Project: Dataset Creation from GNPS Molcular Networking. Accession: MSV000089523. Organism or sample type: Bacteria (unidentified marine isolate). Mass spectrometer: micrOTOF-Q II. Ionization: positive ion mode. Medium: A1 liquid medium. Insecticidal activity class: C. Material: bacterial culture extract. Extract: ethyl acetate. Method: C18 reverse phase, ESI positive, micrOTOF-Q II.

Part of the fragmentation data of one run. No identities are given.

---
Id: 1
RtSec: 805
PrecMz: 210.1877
mass: [115.0531, 95.0797, 93.0608, 96.0911, 122.0486, 110.0992, 156.0756, 109.1035, 154.1118, 107.0962, 113.1008, 103.0499, 102.0370, 97.0653]
RelativeIntensity: [999, 387, 377, 366, 340, 309, 288, 282, 277, 267, 261, 256, 235, 220]

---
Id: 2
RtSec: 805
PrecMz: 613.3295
mass: [613.3364, 287.1408, 259.1469, 611.2388, 331.1696, 285.1503, 469.1629, 288.1407, 400.3541, 303.1711, 458.1993, 108.0747, 401.3574, 371.1233]
RelativeIntensity: [999, 248, 144, 84, 71, 51, 46, 42, 42, 40, 40, 39, 39, 37]

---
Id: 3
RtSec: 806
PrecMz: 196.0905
mass: [117.0602, 115.0562, 95.0795, 105.0656, 128.0443, 134.0491, 106.0487, 108.0370, 89.0254, 90.0401, 143.0547, 116.0513, 121.0440, 107.0502]
RelativeIntensity: [999, 950, 619, 520, 450, 373, 324, 317, 310, 310, 281, 253, 190, 127]

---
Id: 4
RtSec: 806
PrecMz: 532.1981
mass: [532.2001, 530.3542, 335.0175, 259.1066, 515.3596, 354.1391, 315.0754, 108.0902, 98.0879, 514.2482, 397.1182, 287.0974, 328.1022, 463.2703]
RelativeIntensity: [999, 356, 176, 125, 106, 103, 100, 99, 97, 97, 91, 87, 87, 87]

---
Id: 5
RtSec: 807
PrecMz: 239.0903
mass: [104.0481, 105.0530, 108.0479, 106.0311, 109.0480, 116.0565, 143.0630, 124.0332]
RelativeIntensity: [999, 140, 94, 64, 32, 28, 25, 21]

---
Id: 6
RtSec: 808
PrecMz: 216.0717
mass: [130.0693, 146.0594, 117.0492, 101.0487, 120.0381, 129.0473, 116.0516, 128.0468, 103.0589, 118.0566, 102.0406, 147.0639, 92.0513, 126.0458]
RelativeIntensity: [999, 975, 835, 827, 778, 745, 655, 557, 508, 393, 385, 377, 360, 360]

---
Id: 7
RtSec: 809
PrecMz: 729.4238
mass: [729.4131, 271.1432, 400.3511, 272.1457, 316.1605, 405.1653, 324.1287, 399.3425, 334.1912, 386.1462, 489.1149, 327.2729, 315.1679, 294.1190]
RelativeIntensity: [999, 325, 240, 140, 93, 88, 75, 74, 68, 68, 68, 65, 63, 62]

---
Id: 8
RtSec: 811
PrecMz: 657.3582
mass: [657.3597, 287.1372, 331.1660, 259.1441, 109.1003, 330.1891, 352.2568, 294.2351, 260.1496, 334.2214, 655.2935, 285.1601, 289.1359, 350.2063]
RelativeIntensity: [999, 362, 142, 108, 72, 64, 59, 56, 50, 47, 44, 43, 42, 38]

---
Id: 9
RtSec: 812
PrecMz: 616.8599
mass: [317.1524, 289.1479, 615.3084, 322.1909, 600.1519, 114.0969, 614.2928, 286.1255, 400.3520, 108.0732, 583.1630, 599.2376, 294.2268, 318.1652]
RelativeIntensity: [999, 676, 323, 317, 305, 255, 249, 246, 222, 219, 213, 210, 205, 205]

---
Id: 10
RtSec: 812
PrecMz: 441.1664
mass: [441.1705, 370.2756, 353.2544, 388.2807, 407.3040, 352.2622, 105.0646, 335.2381, 282.0840, 265.1193, 309.0849, 422.2515, 371.2788, 294.1601]
RelativeIntensity: [999, 307, 234, 135, 126, 110, 103, 103, 83, 82, 79, 79, 76, 73]

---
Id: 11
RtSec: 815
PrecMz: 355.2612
mass: [355.2621, 353.2404, 105.0637, 335.2042, 319.2468, 353.1360, 317.1770, 133.1021, 95.0791, 121.1001, 107.0639, 145.0937, 301.1992, 321.1939]
RelativeIntensity: [999, 205, 121, 97, 94, 94, 77, 72, 62, 57, 52, 51, 50, 40]

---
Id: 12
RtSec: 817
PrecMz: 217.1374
mass: [120.0436, 132.0673, 104.0495, 119.0310, 121.0505, 137.0447, 92.0320, 217.1373, 130.0603, 131.0577, 116.0487, 118.0520, 105.0588, 160.0674]
RelativeIntensity: [999, 323, 300, 254, 157, 148, 141, 140, 121, 118, 102, 102, 87, 81]

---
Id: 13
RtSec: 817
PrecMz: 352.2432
mass: [352.2449, 317.1997, 335.2027, 350.2336, 336.2021, 289.2346, 334.1466, 333.2271, 91.0506, 272.0791, 334.2612, 319.1769, 307.1484, 287.0898]
RelativeIntensity: [999, 170, 146, 129, 93, 84, 66, 60, 55, 45, 45, 37, 34, 33]

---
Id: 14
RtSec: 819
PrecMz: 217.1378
mass: [120.0425, 104.0460, 131.0589, 119.0360, 118.0492, 132.0674, 92.0374, 137.0475, 217.1344, 105.0557, 160.0670, 121.0489, 130.0605, 116.0482]
RelativeIntensity: [999, 407, 195, 192, 159, 143, 142, 135, 129, 127, 104, 78, 68, 52]

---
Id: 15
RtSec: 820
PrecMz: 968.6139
mass: [968.6108, 341.2129, 426.3047, 427.3072, 342.2181, 454.2869, 296.1963, 313.2193, 410.2778, 299.2061, 327.2108, 314.2209, 483.3197, 526.3311]
RelativeIntensity: [999, 632, 604, 427, 386, 371, 352, 324, 317, 306, 259, 252, 237, 237]

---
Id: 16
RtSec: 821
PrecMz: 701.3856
mass: [701.3869, 287.1347, 310.1790, 400.3543, 331.1682, 259.1610, 352.2502, 379.1842, 375.1648, 273.1241, 297.0831, 455.2505, 276.2216, 291.1126]
RelativeIntensity: [999, 372, 228, 180, 130, 74, 74, 55, 52, 50, 50, 47, 44, 44]

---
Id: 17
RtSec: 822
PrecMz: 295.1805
mass: [107.0831, 105.0766, 91.0490, 100.0693, 95.0783, 278.2207, 125.0947, 293.1675, 117.0439, 278.0736, 121.0865, 277.1041, 172.0878, 145.0446]
RelativeIntensity: [999, 664, 609, 595, 465, 445, 431, 376, 363, 363, 349, 329, 322, 308]

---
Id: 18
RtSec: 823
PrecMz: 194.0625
mass: [97.0068, 105.0729, 91.0480, 106.0676, 134.0199, 109.0117, 137.0071, 109.0577, 123.0360, 116.0393, 150.0365, 120.0848, 92.0451, 94.0337]
RelativeIntensity: [999, 878, 443, 434, 434, 417, 391, 382, 382, 330, 313, 295, 278, 278]

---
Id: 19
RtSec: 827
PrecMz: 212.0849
mass: [140.0486, 113.0381, 114.0350, 141.0463, 115.0581, 95.0767, 166.0497, 186.0740, 185.0770, 167.0758, 169.0618, 103.0473, 116.0574, 100.0663]
RelativeIntensity: [999, 421, 181, 180, 104, 77, 74, 67, 64, 61, 56, 52, 52, 51]

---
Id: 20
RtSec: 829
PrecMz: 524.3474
mass: [524.3467, 488.3288, 120.0435, 506.3368, 489.3213, 335.2383, 369.2911, 507.3302, 352.2579, 471.3117, 370.2954, 105.0673, 508.3294, 300.2308]
RelativeIntensity: [999, 231, 118, 117, 104, 52, 46, 40, 30, 24, 24, 22, 21, 21]

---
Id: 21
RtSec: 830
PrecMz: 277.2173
mass: [275.1262, 107.0777, 128.0596, 105.0653, 135.0911, 261.1392, 136.0526, 255.0935, 95.0070, 121.0434, 97.0087, 130.0659, 262.0615, 94.0754]
RelativeIntensity: [999, 970, 926, 882, 793, 793, 779, 734, 705, 632, 602, 573, 573, 544]

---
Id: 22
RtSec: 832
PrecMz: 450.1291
mass: [418.1086, 389.1166, 419.1014, 417.1338, 390.1107, 450.1342, 346.1226, 375.0997, 388.1276, 271.0978, 374.1121, 132.0419, 273.1200, 314.1464]
RelativeIntensity: [999, 598, 490, 465, 411, 353, 283, 263, 241, 223, 191, 190, 148, 117]

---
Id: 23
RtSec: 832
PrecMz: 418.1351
mass: [418.1410, 416.3490, 286.0949, 399.1182, 285.0850, 416.1259, 398.2140, 271.0798, 400.1222, 302.0988, 415.3419, 389.1094, 318.0924, 376.1350]
RelativeIntensity: [999, 381, 253, 102, 86, 80, 68, 65, 63, 58, 57, 52, 51, 48]

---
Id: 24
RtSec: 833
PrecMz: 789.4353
mass: [789.4380, 287.1363, 331.1655, 288.1347, 419.1418, 370.2700, 433.1706, 482.2618, 335.2359, 520.2162, 431.1589, 353.2541, 289.1295, 342.2037]
RelativeIntensity: [999, 617, 328, 195, 165, 148, 113, 107, 104, 92, 89, 87, 84, 84]

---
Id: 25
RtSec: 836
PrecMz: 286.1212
mass: [286.1178, 256.0799, 271.0938, 270.0864, 91.0533, 116.0356, 120.0436, 161.0992, 89.0447, 170.1015, 143.0641, 121.0762, 189.0547, 284.1077]
RelativeIntensity: [999, 397, 357, 101, 83, 65, 63, 52, 42, 42, 41, 40, 40, 40]

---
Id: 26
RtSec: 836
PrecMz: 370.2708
mass: [273.1205, 370.2714, 368.2342, 288.1481, 352.2609, 105.0654, 297.1709, 353.2061, 317.2319, 333.1238, 275.1861, 336.0949, 270.1309, 354.0643]
RelativeIntensity: [999, 267, 149, 135, 120, 116, 108, 86, 82, 81, 80, 80, 77, 77]

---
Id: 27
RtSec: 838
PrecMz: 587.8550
mass: [303.1674, 586.2930, 352.2468, 278.1623, 304.1747, 350.1280, 426.3258, 285.0885, 352.1117, 273.1140, 579.3314, 322.1461, 585.2659, 372.1475]
RelativeIntensity: [999, 203, 196, 177, 160, 117, 91, 90, 89, 87, 87, 86, 86, 85]

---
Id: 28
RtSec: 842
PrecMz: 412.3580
mass: [412.3550, 112.1086, 396.3188, 274.1320, 98.0959, 382.3189, 410.2552, 395.2405, 117.0677, 273.1106, 379.1277, 259.0818, 380.3340, 410.0276]
RelativeIntensity: [999, 127, 53, 20, 19, 18, 17, 15, 13, 12, 12, 11, 11, 10]

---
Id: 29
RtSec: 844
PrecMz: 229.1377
mass: [107.0529, 103.0511, 121.0694, 135.0919, 105.0661, 115.0554, 95.0829, 122.0837, 133.0500, 92.0479, 98.0877, 100.0700, 136.0252, 166.0050]
RelativeIntensity: [999, 929, 429, 409, 382, 339, 315, 315, 305, 255, 251, 251, 201, 194]

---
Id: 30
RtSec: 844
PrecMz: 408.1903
mass: [273.1230, 336.2388, 352.2579, 408.1946, 335.2375, 353.2519, 108.0760, 317.2278, 274.1245, 94.0659, 393.1393, 315.1380, 91.0479, 293.2186]
RelativeIntensity: [999, 198, 192, 183, 146, 116, 106, 85, 77, 70, 67, 60, 53, 49]

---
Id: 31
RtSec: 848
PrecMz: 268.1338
mass: [103.0519, 131.0490, 121.0656, 132.0489, 122.0605, 106.0458, 104.0594, 91.0509, 102.0426, 240.1960, 95.0812, 138.1225, 241.1189, 107.0501]
RelativeIntensity: [999, 316, 236, 91, 90, 62, 60, 56, 37, 35, 27, 25, 23, 22]

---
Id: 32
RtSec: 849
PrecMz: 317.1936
mass: [299.1745, 300.1794, 271.1794, 287.1060, 272.1798, 144.0423]
RelativeIntensity: [999, 199, 138, 47, 29, 22]

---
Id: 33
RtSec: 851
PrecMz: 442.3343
mass: [425.3066, 117.0931, 279.1060, 371.2542, 309.2227, 358.2690, 289.1424, 303.1638, 426.3009, 273.1021, 353.2383, 391.2414, 119.0517, 365.1443]
RelativeIntensity: [999, 430, 161, 143, 137, 137, 135, 135, 133, 123, 123, 117, 115, 113]

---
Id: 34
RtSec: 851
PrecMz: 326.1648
mass: [275.1979, 292.2164, 311.1829, 310.1825, 293.2240, 105.0656, 280.1454, 270.1104, 134.0578, 300.1644, 132.0776, 107.0437, 324.1750, 285.0832]
RelativeIntensity: [999, 694, 637, 626, 437, 391, 373, 358, 351, 340, 327, 314, 257, 248]

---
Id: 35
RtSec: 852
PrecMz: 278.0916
mass: [278.0922, 116.0483, 106.0286, 143.0654, 105.0571, 96.0758, 108.0416, 118.0557, 134.0580, 138.0848, 89.0328, 104.0500, 117.0559, 136.0351]
RelativeIntensity: [999, 93, 82, 28, 25, 20, 14, 13, 13, 10, 10, 9, 9, 9]

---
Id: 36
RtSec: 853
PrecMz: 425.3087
mass: [371.2811, 353.2597, 105.0681, 282.1205, 336.2358, 407.1350, 368.1559, 410.1237, 284.0896, 96.0415, 354.1776, 338.2642, 406.1180, 91.0471]
RelativeIntensity: [999, 914, 751, 712, 568, 522, 509, 509, 483, 470, 470, 438, 405, 372]

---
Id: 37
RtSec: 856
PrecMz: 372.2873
mass: [354.2800, 372.2828, 355.2695, 337.2619, 107.0780, 319.2494, 119.0853, 100.0733, 356.2646, 105.0742, 260.1945, 93.0691, 354.1397, 309.2073]
RelativeIntensity: [999, 731, 659, 383, 254, 232, 225, 151, 124, 120, 103, 93, 93, 90]

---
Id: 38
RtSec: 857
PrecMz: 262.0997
mass: [262.0978, 116.0493, 117.0501, 143.0595, 145.0434, 118.0628, 120.0438, 142.0566, 92.0420, 90.0320, 89.0356, 91.0455, 134.0599, 130.0527]
RelativeIntensity: [999, 118, 62, 62, 33, 26, 23, 19, 11, 11, 9, 8, 8, 7]

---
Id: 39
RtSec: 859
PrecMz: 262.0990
mass: [262.0991, 116.0490, 117.0461, 143.0603, 145.0390, 120.0443, 134.0596, 144.0511, 142.0537, 92.0448, 90.0281, 102.0270, 91.0489, 118.0636]
RelativeIntensity: [999, 144, 73, 63, 48, 36, 19, 15, 14, 13, 13, 10, 10, 8]

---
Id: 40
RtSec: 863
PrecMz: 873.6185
mass: [466.3122, 412.2832, 467.3087, 413.2863, 337.2514, 408.3116, 354.2837, 338.2575, 430.2857, 469.2797, 409.3141, 432.2945, 449.3057, 448.2978]
RelativeIntensity: [999, 877, 832, 739, 664, 615, 472, 400, 387, 375, 289, 289, 262, 230]

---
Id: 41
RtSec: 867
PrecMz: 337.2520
mass: [337.2474, 319.2537, 91.0507, 293.2283, 139.0694, 254.2141, 157.0616, 105.0689, 320.2405, 96.0759, 279.9449, 120.0758, 142.0798, 247.1247]
RelativeIntensity: [999, 482, 132, 130, 86, 83, 81, 80, 78, 73, 71, 68, 68, 68]

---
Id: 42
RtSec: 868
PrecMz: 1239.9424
mass: [408.3110, 832.6397, 815.6152, 833.6420, 372.2892, 816.6169, 409.3136, 354.2785, 390.3000, 834.6442, 373.2932, 817.6188, 355.2832, 391.3025]
RelativeIntensity: [999, 847, 649, 459, 436, 356, 318, 269, 223, 127, 116, 106, 70, 68]

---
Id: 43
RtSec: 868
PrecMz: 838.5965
mass: [431.2955, 430.2923, 432.2961, 838.5926, 433.1807, 432.1710, 354.2721, 431.1632, 434.1802, 430.9252, 426.2158, 444.2109, 337.2458, 485.2298]
RelativeIntensity: [999, 863, 641, 245, 162, 130, 113, 77, 76, 67, 64, 57, 50, 45]

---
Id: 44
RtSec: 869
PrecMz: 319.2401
mass: [299.2458, 302.1980, 143.1172, 278.0639, 257.1396, 286.1779, 301.1987, 260.0558, 123.0400, 281.2747, 276.1099, 282.1975, 303.1222, 302.1189]
RelativeIntensity: [999, 790, 774, 774, 741, 709, 660, 612, 596, 564, 532, 532, 483, 419]

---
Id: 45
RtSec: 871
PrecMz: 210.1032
mass: [115.0529, 117.0625, 143.0658, 116.0440, 140.0452, 144.0566, 168.0607, 100.0723, 89.0348, 114.9814, 169.1271, 131.0646, 138.1199, 130.9474]
RelativeIntensity: [999, 380, 275, 272, 244, 156, 139, 133, 128, 119, 105, 99, 91, 77]

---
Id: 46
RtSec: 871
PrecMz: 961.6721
mass: [356.2947, 555.3700, 554.3679, 357.2969, 392.3138, 393.3190, 339.2668, 556.3767, 374.3053, 375.3017, 354.2798, 340.2684, 358.2953, 394.3251]
RelativeIntensity: [999, 691, 597, 587, 394, 325, 169, 155, 153, 144, 98, 95, 79, 56]

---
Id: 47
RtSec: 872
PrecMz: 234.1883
mass: [107.0846, 95.0803, 91.0531, 117.0683, 121.0967, 131.0766, 105.0696, 129.0607, 103.0526, 102.0426, 115.0555, 96.0427, 133.1038, 106.0772]
RelativeIntensity: [999, 476, 416, 400, 317, 293, 278, 254, 210, 194, 186, 147, 147, 143]

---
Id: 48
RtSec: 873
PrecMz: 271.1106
mass: [271.1069, 256.0834, 108.0287, 106.0601, 104.0484, 118.0631, 257.0822, 121.0776, 255.0703, 122.0554, 120.0419, 105.0290, 157.0777, 128.0403]
RelativeIntensity: [999, 102, 28, 27, 20, 20, 20, 17, 15, 15, 12, 11, 11, 11]

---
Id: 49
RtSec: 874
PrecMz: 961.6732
mass: [356.2941, 357.2943, 555.3726, 554.3631, 392.3126, 393.3176, 358.2978, 339.2695, 340.2670, 556.3748, 375.3070, 374.3030, 337.2567, 394.3148]
RelativeIntensity: [999, 880, 715, 612, 512, 443, 204, 192, 179, 168, 138, 132, 93, 93]

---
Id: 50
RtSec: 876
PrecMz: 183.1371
mass: [95.0814, 123.1119, 93.0624, 128.0572, 91.0556, 115.0549, 110.0011, 97.0579, 107.0798, 121.1000, 96.0799, 157.0795, 158.0608]
RelativeIntensity: [999, 447, 168, 163, 145, 109, 106, 104, 94, 94, 84, 76, 52]

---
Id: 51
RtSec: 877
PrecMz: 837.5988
mass: [430.2913, 431.2944, 432.2927, 837.5885, 433.1821, 354.2671, 430.1449, 432.1284, 434.3434, 434.2207, 372.2831, 414.2647, 395.1655, 439.1900]
RelativeIntensity: [999, 661, 145, 108, 38, 27, 27, 25, 25, 23, 21, 21, 20, 20]

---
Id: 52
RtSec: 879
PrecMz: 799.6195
mass: [408.3102, 409.3155, 354.2767, 372.2899, 355.2797, 337.2514, 373.2918, 338.2573, 390.2952, 319.2399, 391.2984, 410.3300, 393.2308, 320.2475]
RelativeIntensity: [999, 408, 393, 307, 229, 186, 127, 122, 112, 87, 66, 51, 46, 41]

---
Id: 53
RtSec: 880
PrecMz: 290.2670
mass: [290.2673, 272.2516, 107.0525, 273.2568, 121.0941, 128.0546, 105.0828, 95.0098, 275.2040, 95.0809, 91.0490, 271.1642, 288.1373, 130.0814]
RelativeIntensity: [999, 427, 133, 132, 92, 80, 79, 73, 73, 72, 69, 60, 52, 50]

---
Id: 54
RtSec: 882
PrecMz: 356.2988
mass: [339.2553, 354.2769, 105.0657, 320.2441, 103.0564, 107.0813, 336.1816, 354.1344, 341.2501, 295.1257, 338.2583, 291.0866, 321.2275, 106.0629]
RelativeIntensity: [999, 828, 781, 640, 625, 625, 585, 578, 570, 507, 430, 406, 406, 375]

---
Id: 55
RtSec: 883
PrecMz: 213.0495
mass: [102.0317, 115.0564, 130.0427, 129.0427, 120.0447, 140.0538, 117.0544, 213.0472, 116.0537, 155.0566, 104.0518, 103.0440, 91.0460, 141.0485]
RelativeIntensity: [999, 870, 803, 562, 444, 263, 247, 232, 219, 192, 167, 150, 140, 126]

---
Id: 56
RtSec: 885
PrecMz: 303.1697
mass: [271.1440, 303.1692, 272.1467, 120.0430, 160.0619, 144.0440, 173.0679]
RelativeIntensity: [999, 349, 190, 67, 57, 28, 21]

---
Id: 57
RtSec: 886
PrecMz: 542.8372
mass: [541.3234, 257.1602, 509.3837, 293.1030, 258.1575, 540.3226, 343.1645, 527.3843, 354.2902, 342.1672, 471.2468, 524.3593, 275.1365, 494.2705]
RelativeIntensity: [999, 340, 163, 146, 113, 109, 88, 86, 82, 72, 72, 72, 69, 68]

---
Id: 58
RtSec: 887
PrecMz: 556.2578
mass: [273.1221, 284.1432, 274.1237, 108.0742, 130.0541, 356.2924, 554.3435, 303.1674, 131.0666, 275.1240, 285.1379, 94.0603, 257.1635, 371.1086]
RelativeIntensity: [999, 127, 118, 73, 68, 62, 43, 31, 29, 28, 27, 23, 23, 23]

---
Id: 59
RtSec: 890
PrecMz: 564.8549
mass: [563.3398, 257.1573, 292.2295, 258.1671, 312.2539, 295.2391, 333.1159, 355.2756, 548.2435, 373.2788, 460.1680, 303.1036, 354.2836, 531.2780]
RelativeIntensity: [999, 839, 518, 472, 426, 403, 376, 367, 362, 358, 348, 335, 335, 335]

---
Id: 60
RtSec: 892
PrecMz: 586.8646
mass: [553.3986, 257.1640, 258.1599, 570.3025, 584.4618, 271.2076, 278.2159, 287.0812, 585.2208, 419.2066, 275.1480, 388.3054, 312.1327, 442.2084]
RelativeIntensity: [999, 884, 415, 384, 377, 338, 334, 327, 319, 315, 307, 300, 296, 261]
